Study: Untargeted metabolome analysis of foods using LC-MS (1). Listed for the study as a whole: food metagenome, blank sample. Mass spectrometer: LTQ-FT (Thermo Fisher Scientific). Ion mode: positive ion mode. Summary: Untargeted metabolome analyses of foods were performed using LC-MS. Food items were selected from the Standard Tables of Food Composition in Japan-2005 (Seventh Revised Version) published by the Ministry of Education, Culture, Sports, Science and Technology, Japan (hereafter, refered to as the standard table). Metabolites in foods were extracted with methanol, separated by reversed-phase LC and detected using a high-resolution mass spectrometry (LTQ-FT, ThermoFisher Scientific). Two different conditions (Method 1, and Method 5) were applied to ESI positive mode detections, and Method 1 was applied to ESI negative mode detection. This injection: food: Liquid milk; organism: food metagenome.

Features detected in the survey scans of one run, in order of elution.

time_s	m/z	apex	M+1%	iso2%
2643	608.574	3.1e5	-	-
2643	1162.178	1.3e5	-	-
2643	1162.035	1.2e5	-	-
2643	1162.607	9.7e4	-	-
2643	609.075	8.7e4	-	-
2643	813.924	8.5e4	-	-
2643	817.509	6.8e4	-	-
2643	810.762	6.7e4	151	-
2643	1161.893	6.7e4	-	-
2643	904.027	5.8e4	116	-
2643	814.025	5.3e4	-	-
2643	798.420	5.0e4	-	-
2643	813.623	4.1e4	-	-
2643	1254.237	4.1e4	-	-
2643	1017.281	4.0e4	-	-
2643	1161.749	4.0e4	-	-
2643	1254.516	4.0e4	-	-
2643	798.788	3.7e4	-	-
2643	1016.907	3.6e4	88	-
2643	1268.228	3.0e4	-	-
2643	807.237	2.8e4	-	-
2643	1059.525	2.8e4	-	-
2643	897.473	2.7e4	-	-
2645	1162.321	1.5e5	-	-
2645	1162.464	1.0e5	-	-
2645	904.252	8.3e4	-	-
2645	1162.751	6.1e4	-	-
2645	1017.029	5.9e4	-	-
2645	768.399	5.6e4	-	-
2645	813.824	5.4e4	-	-
2645	904.470	4.3e4	-	-
2645	1097.955	4.2e4	-	-
2645	950.826	3.8e4	-	-
2645	1017.156	3.6e4	-	-
2645	552.402	3.5e4	-	-
2645	424.929	3.2e4	-	-
2645	394.575	2.9e4	-	-
2645	749.722	2.7e4	-	-
2647	959.999	6.7e4	-	-
2647	813.724	5.4e4	-	-
